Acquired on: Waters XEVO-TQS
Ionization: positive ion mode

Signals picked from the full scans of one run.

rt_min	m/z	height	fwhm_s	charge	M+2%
8.45	815.771	1.3e8	77	-	-
8.45	815.643	1.3e8	82	-	-
8.45	815.131	1.3e8	80	-	-
8.45	144.893	1.3e8	169	-	-
8.45	813.147	1.3e8	84	-	-
8.45	359.730	1.3e8	161	-	-
8.45	360.306	1.3e8	106	-	-
8.45	361.715	1.3e8	82	-	-
8.48	816.284	1.3e8	80	-	-
8.48	814.043	1.3e8	84	-	-
8.48	813.979	1.3e8	82	-	-
8.48	814.619	1.3e8	82	-	-
8.48	815.899	1.3e8	75	-	-
8.48	815.707	1.3e8	82	-	-
8.48	814.747	1.3e8	77	-	-
8.48	814.683	1.3e8	80	-	-
8.48	760.010	1.3e8	92	-	-
8.48	145.213	1.3e8	141	-	-
8.48	145.085	1.3e8	167	-	-
8.48	145.021	1.3e8	167	-	-
8.48	360.242	1.3e8	128	-	-
8.48	785.810	1.3e8	71	-	-
8.51	816.219	1.3e8	77	-	-
8.51	816.348	1.3e8	75	-	-
8.51	761.418	1.3e8	86	-	-
8.51	761.482	1.3e8	84	-	-
8.51	816.155	1.3e8	75	-	-
8.51	815.835	1.3e8	75	-	-
8.51	815.067	1.3e8	73	-	-
8.51	815.003	1.3e8	71	-	-
8.51	814.875	1.3e8	75	-	-
8.51	814.811	1.3e8	77	-	-
8.51	144.637	1.3e8	141	-	-
8.51	145.277	1.3e8	141	-	-
8.51	785.938	1.3e8	80	-	-
8.51	789.651	1.3e8	77	-	-
8.51	789.587	1.3e8	82	-	-
8.51	812.186	1.3e8	73	-	-
8.51	811.418	1.3e8	63	-	-
8.51	811.354	1.3e8	63	-	-
8.51	811.290	1.3e8	65	-	-
8.51	811.162	1.3e8	63	-	-
8.51	813.082	1.3e8	77	-	-
8.51	812.378	1.3e8	75	-	-
8.51	812.314	1.3e8	73	-	-
8.51	812.250	1.3e8	73	-	-
8.51	359.794	1.3e8	161	-	-
8.51	809.305	1.3e8	65	-	-
8.51	809.177	1.3e8	61	-	-
8.51	811.226	1.3e8	65	-	-
8.51	809.561	1.3e8	35	-	-
8.51	785.362	1.3e8	37	-	-
8.51	809.369	1.3e8	63	-	-
8.51	809.241	1.3e8	63	-	-
8.51	809.433	1.3e8	65	-	-
8.51	811.098	1.3e8	63	-	-
8.51	802.199	1.3e8	49	-	-
8.51	802.263	1.3e8	53	-	-
8.51	802.327	1.3e8	55	-	-
8.51	809.625	1.3e8	33	-	-
8.51	785.234	1.3e8	37	-	-
8.55	816.604	1.3e8	71	-	-
8.55	816.540	1.3e8	71	-	-
8.55	816.476	1.3e8	71	-	-
8.55	816.411	1.3e8	77	-	-
8.55	816.091	1.3e8	73	-	-
8.55	816.027	1.3e8	71	-	-
8.55	815.963	1.3e8	73	-	-
8.55	814.939	1.3e8	73	-	-
8.55	789.779	1.3e8	69	-	-
8.55	812.122	1.3e8	71	-	-
8.55	812.570	1.3e8	71	-	-
8.58	816.668	1.3e8	69	-	-
8.58	144.509	1.3e8	135	-	-
8.58	144.765	1.3e8	167	-	-
8.58	144.701	1.3e8	141	-	-
8.58	144.573	1.3e8	135	-	-
8.58	144.829	1.3e8	169	-	-
8.58	801.495	1.3e8	71	-	-
8.58	801.431	1.3e8	71	-	-
8.58	811.482	1.3e8	63	-	-
8.58	811.674	1.3e8	59	-	-
8.58	809.497	1.3e8	65	-	-
8.62	816.732	1.3e8	67	-	-
8.62	144.445	1.3e8	110	-	-
8.62	761.546	1.3e8	84	-	-
8.62	761.610	1.3e8	77	-	-
8.62	146.942	1.3e8	112	-	-
8.62	146.878	1.3e8	116	-	-
8.62	801.239	1.3e8	69	-	-
8.62	801.303	1.3e8	69	-	-
8.62	801.751	1.3e8	59	-	-
8.62	801.687	1.3e8	57	-	-
8.62	801.623	1.3e8	69	-	-
8.62	801.559	1.3e8	71	-	-
8.62	789.843	1.3e8	67	-	-
8.62	789.715	1.3e8	73	-	-
8.62	812.698	1.3e8	71	-	-
8.62	812.634	1.3e8	71	-	-
8.62	812.506	1.3e8	71	-	-
8.62	812.442	1.3e8	73	-	-
8.62	360.050	1.3e8	159	-	-
8.62	359.922	1.3e8	159	-	-
8.62	811.546	1.3e8	63	-	-
8.62	811.610	1.3e8	63	-	-
8.62	801.943	1.3e8	47	-	-
8.65	816.860	1.3e8	57	-	-
8.65	816.796	1.3e8	61	-	-
8.65	801.175	1.3e8	65	-	-
8.65	801.815	1.3e8	53	-	-
8.65	801.367	1.3e8	71	-	-
8.65	812.058	1.3e8	69	-	-
8.65	813.018	1.3e8	73	-	-
8.65	812.826	1.3e8	67	-	-
8.65	812.762	1.3e8	69	-	-
8.65	359.986	1.3e8	159	-	-
8.65	361.523	1.3e8	161	-	-
8.68	816.924	1.3e8	57	-	-
8.68	761.674	1.3e8	75	-	-
8.68	147.070	1.3e8	126	-	-
8.68	147.006	1.3e8	116	-	-
8.68	145.341	1.3e8	135	-	-
8.68	789.971	1.3e8	61	-	-
8.68	789.907	1.3e8	65	-	-
8.68	801.879	1.3e8	51	-	-
8.72	812.954	1.3e8	65	-	-
8.72	801.111	1.3e8	45	-	-
8.72	800.535	1.2e8	33	-	-
8.75	812.890	1.3e8	63	-	-
8.79	790.099	1.3e8	61	-	-
8.79	790.291	1.3e8	59	-	-
8.79	790.227	1.3e8	59	-	-
8.79	790.163	1.3e8	59	-	-
8.79	361.523	1.3e8	161	-	-
8.82	785.938	1.3e8	80	-	-
8.82	790.035	1.3e8	61	-	-
8.82	789.971	1.3e8	61	-	-
8.82	812.058	1.3e8	69	-	-
8.85	761.738	1.3e8	73	-	-
8.85	817.244	1.3e8	55	-	-
8.85	817.116	1.3e8	53	-	-
8.85	817.052	1.3e8	53	-	-
8.85	816.988	1.3e8	55	-	-
8.85	762.058	1.3e8	65	-	-
8.85	762.122	1.3e8	63	-	-
8.85	762.186	1.3e8	65	-	-
8.85	762.314	1.3e8	61	-	-
8.85	817.308	1.3e8	53	-	-
8.85	145.277	1.3e8	141	-	-
8.85	762.378	1.3e8	59	-	-
8.85	768.396	1.3e8	57	-	-
8.85	768.460	1.3e8	57	-	-
8.85	768.204	1.3e8	59	-	-
8.85	817.436	1.3e8	37	-	-
8.85	817.372	1.3e8	53	-	-
8.85	817.500	1.3e8	35	-	-
8.85	817.564	1.3e8	35	-	-
8.85	817.628	1.3e8	31	-	-
8.89	817.180	1.3e8	53	-	-
8.89	761.674	1.3e8	75	-	-
8.89	762.250	1.3e8	67	-	-
8.89	744.581	1.3e8	61	-	-
8.89	768.524	1.3e8	59	-	-
8.89	768.652	1.3e8	57	-	-
8.89	768.716	1.3e8	57	-	-
8.89	768.332	1.3e8	59	-	-
8.89	768.140	1.3e8	57	-	-
8.89	768.268	1.3e8	59	-	-
8.89	147.326	1.3e8	61	-	-
8.92	144.509	1.3e8	135	-	-
8.92	744.261	1.3e8	61	-	-
8.92	744.325	1.3e8	61	-	-
8.92	744.389	1.3e8	61	-	-
8.92	744.453	1.3e8	61	-	-
8.92	790.483	1.3e8	59	-	-
8.92	790.355	1.3e8	59	-	-
8.92	768.076	1.3e8	57	-	-
8.96	147.198	1.3e8	110	-	-
8.96	147.134	1.3e8	110	-	-
8.96	147.070	1.3e8	126	-	-
8.96	147.006	1.3e8	116	-	-
8.96	146.942	1.3e8	112	-	-
8.96	146.878	1.3e8	116	-	-
8.96	744.197	1.3e8	61	-	-
8.96	744.517	1.3e8	61	-	-
8.96	744.645	1.3e8	61	-	-
8.96	744.709	1.3e8	61	-	-
8.96	744.773	1.3e8	59	-	-
8.96	744.133	1.3e8	61	-	-
8.96	790.419	1.3e8	59	-	-
8.96	768.588	1.3e8	59	-	-
8.96	768.780	1.3e8	55	-	-
8.96	769.036	1.3e8	57	-	-
8.96	769.229	1.3e8	53	-	-
8.96	360.434	1.3e8	165	-	-
8.96	744.069	1.3e8	61	-	-
8.96	762.699	1.3e8	53	-	-
8.99	761.802	1.3e8	71	-	-
8.99	761.866	1.3e8	69	-	-
8.99	761.930	1.3e8	67	-	-
